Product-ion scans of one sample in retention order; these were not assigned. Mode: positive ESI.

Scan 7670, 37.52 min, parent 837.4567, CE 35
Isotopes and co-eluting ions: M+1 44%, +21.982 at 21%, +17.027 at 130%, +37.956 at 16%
381.3514 14
423.8052 12
460.8015 11
474.9495 17
497.3342 18
502.3102 38
595.8504 12
610.1738 12
627.7031 100
696.3389 11
730.7994 15
755.5986 31
782.3615 19
803.8949 19

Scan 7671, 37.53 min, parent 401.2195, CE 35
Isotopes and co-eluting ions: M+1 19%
127.1212 33
197.0715 31
210.9952 19
285.1159 19
299.0849 100
313.2178 96
317.1442 11
324.2440 20
325.3117 98
331.1829 12
345.3313 12
350.2570 38
357.0447 55
357.8185 14

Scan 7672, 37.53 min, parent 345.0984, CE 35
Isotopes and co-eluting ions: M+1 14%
330.1378 100
331.1730 9

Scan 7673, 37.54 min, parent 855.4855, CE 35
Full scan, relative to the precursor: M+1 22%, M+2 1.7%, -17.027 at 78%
317.0406 46
437.1375 46
461.2521 23
539.6478 33
579.4468 19
634.0198 18
644.3834 15
654.9076 42
675.5686 20
693.5004 100
767.2062 86
774.4255 26
812.1336 21
837.4409 72

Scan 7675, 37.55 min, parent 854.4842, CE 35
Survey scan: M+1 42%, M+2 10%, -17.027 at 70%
465.4493 38
514.5309 42
550.3757 49
552.4836 72
553.4157 70
675.3623 60
692.0640 43
693.4475 100
722.4412 73
766.2131 60
784.4808 61
810.1064 71
822.1308 74
824.2627 40

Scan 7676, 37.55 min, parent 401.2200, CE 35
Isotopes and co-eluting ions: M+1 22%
127.0934 14
197.1822 12
211.1358 17
229.0553 14
257.1846 8
299.1191 65
313.0858 78
325.3969 100
331.2074 20
345.1440 16
350.2113 21
357.2406 38
383.2444 14
386.2038 8

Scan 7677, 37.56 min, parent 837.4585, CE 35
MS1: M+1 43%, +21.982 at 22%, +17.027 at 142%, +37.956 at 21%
472.8631 40
502.4009 74
574.3168 41
627.6586 87
635.0803 33
662.0788 25
672.9863 38
687.9114 24
753.3434 23
782.2291 100
784.3521 31
786.5121 32
805.0443 50
820.5040 23

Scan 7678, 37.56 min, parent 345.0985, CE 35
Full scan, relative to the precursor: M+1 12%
330.1023 100
331.1406 8

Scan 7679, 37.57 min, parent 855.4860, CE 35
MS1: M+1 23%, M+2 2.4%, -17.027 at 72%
437.2213 43
482.9140 63
493.5515 49
663.5048 40
725.1478 88
767.3156 60
768.1054 54
770.4636 53
792.4714 94
794.7105 55
804.0511 49
811.0664 47
837.1644 100
837.9459 51

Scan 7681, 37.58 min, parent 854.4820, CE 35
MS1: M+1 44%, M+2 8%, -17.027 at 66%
264.0615 41
278.0946 34
396.4725 45
453.2078 24
458.4001 75
483.2234 37
600.5402 42
715.3046 32
734.6230 45
766.4434 67
791.7412 100
795.3062 66
809.7601 52
824.8939 75

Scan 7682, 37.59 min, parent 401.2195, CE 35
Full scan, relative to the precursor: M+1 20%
127.1185 49
151.1355 14
196.9226 16
210.9524 16
229.1071 16
299.1534 100
313.1906 64
331.0127 22
345.2248 42
350.2271 85
357.1541 42
358.2060 24
383.0287 12
386.4241 11

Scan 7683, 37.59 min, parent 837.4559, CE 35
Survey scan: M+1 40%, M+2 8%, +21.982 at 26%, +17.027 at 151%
335.2533 36
473.2436 28
502.3566 81
503.6639 34
553.4908 42
575.2717 48
577.6602 34
627.4940 88
628.4571 57
697.6903 100
754.6788 43
782.5005 34
805.6414 34
819.3704 78

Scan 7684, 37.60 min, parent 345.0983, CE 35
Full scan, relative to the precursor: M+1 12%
330.1076 100
331.1176 8

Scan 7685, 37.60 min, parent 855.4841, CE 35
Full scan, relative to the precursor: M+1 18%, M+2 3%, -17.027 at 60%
507.6520 32
574.9361 49
575.6642 32
617.9495 50
620.3050 59
646.5600 42
714.6779 38
717.3563 34
735.0412 100
742.4392 38
751.9323 43
779.4688 40
824.2805 31
840.0405 27

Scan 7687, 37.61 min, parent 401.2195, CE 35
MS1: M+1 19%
127.0529 32
196.8646 11
211.1800 8
299.1530 100
313.1674 57
317.0440 12
345.1153 23
350.1646 40
357.2234 23
358.3060 10
377.3096 16
383.0396 23
386.0950 23
387.0057 10

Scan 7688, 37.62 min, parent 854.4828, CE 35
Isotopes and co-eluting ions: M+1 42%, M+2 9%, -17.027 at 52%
357.1337 38
430.8201 30
469.9352 37
594.9311 48
688.3857 34
690.2343 46
711.9499 56
760.6707 60
766.2470 100
773.1697 66
786.8815 36
821.3193 78
822.6730 91
836.2956 60

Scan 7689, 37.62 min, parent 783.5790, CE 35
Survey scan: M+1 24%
310.2202 16
365.3767 8
379.1395 23
443.4581 20
444.4446 7
502.4088 73
503.4503 100
520.5039 34
564.6126 51
600.5635 49
613.2045 25
671.1168 8
691.1360 23
747.5696 13

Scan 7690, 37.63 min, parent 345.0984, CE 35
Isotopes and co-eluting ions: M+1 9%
330.1074 100
331.1699 9

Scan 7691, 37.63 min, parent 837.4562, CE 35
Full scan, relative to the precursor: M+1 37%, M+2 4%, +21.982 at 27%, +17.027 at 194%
524.2369 26
558.6692 34
565.1036 23
627.9421 100
681.6624 34
697.6569 37
698.3517 29
709.0623 25
761.9506 54
780.4756 34
786.9095 20
803.9213 18
819.2645 19
820.0169 27

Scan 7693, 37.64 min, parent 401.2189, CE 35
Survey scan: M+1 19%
127.0878 27
151.0940 33
281.2198 15
299.0038 63
313.0089 74
325.4023 100
331.0291 32
350.1690 24
356.9231 21
357.7540 15
380.7636 16
383.3467 20
384.9263 17
385.9662 14

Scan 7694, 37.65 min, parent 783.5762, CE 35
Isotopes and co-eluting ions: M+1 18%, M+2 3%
322.9704 16
347.2196 14
355.0432 10
446.4319 12
502.2390 100
503.3569 33
520.2696 32
520.9154 31
521.5562 21
522.6743 10
599.5366 18
600.3960 36
737.4954 10
747.4851 14

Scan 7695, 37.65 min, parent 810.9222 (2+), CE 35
666.0582 17
680.0450 80
680.9136 8
722.6180 22
727.8736 9
736.3622 100
736.9924 66
788.0181 23
793.2065 10
1065.3916 11
1164.5017 27
1165.5295 14
1221.5461 10
1222.5784 7

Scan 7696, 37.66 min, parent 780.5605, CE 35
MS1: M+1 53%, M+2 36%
283.0341 13
500.2081 72
502.3399 88
518.0877 13
520.3855 100
568.3992 27
570.8408 9
590.3154 10
621.2702 14
697.6388 28
708.3455 11
752.2494 15
758.6208 9
762.3696 17

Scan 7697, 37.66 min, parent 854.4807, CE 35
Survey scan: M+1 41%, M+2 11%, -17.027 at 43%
486.4673 26
502.5009 19
521.4472 20
543.6266 38
585.2446 48
637.5192 27
693.1187 26
723.3872 24
744.4110 19
766.5096 38
772.0342 41
791.2919 18
826.8021 26
835.9923 100

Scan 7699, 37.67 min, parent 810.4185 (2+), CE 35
665.9976 23
679.8287 50
680.4572 43
722.6113 23
727.7023 9
736.2879 100
736.9705 75
788.0432 38
793.6265 15
1065.4160 12
1164.5052 25
1165.4673 16
1221.4835 10
1222.4886 10

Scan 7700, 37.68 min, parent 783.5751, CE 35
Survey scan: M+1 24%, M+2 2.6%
283.1400 26
393.6686 12
473.1009 16
502.3450 89
503.4058 100
509.3638 15
519.7992 54
520.4062 29
521.3283 50
598.5184 10
599.4805 6
600.4243 7
644.1172 20

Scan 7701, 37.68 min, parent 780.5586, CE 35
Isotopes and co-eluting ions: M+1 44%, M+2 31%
234.0891 19
303.3749 13
335.3474 16
379.2401 28
407.2511 19
486.5316 33
496.3763 20
500.4139 100
502.4984 81
518.3848 46
597.6464 22
696.9005 41
697.6518 33
719.2430 14

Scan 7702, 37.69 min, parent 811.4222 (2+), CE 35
666.3802 14
680.2646 45
680.9931 17
722.7847 11
736.9107 100
737.8812 5
788.5230 26
793.5809 10
1066.4705 6
1164.5186 5
1165.4281 19
1222.5299 8

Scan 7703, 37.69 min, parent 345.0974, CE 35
330.1143 100
331.1380 8

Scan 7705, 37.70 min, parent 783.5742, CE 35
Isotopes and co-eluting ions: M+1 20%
222.0733 8
311.1074 13
488.0162 11
495.5182 10
501.3934 7
502.4766 100
503.5041 85
520.7364 61
521.4371 23
543.3465 10
566.4926 14
600.5460 16
671.2818 8
717.6168 11

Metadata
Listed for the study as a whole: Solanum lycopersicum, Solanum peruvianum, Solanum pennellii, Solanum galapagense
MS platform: LTQ-FT (Thermo Fisher Scientific)
Sample: cultivar: LA0716; tissue: fruit; organism: Solanum pennellii
Study: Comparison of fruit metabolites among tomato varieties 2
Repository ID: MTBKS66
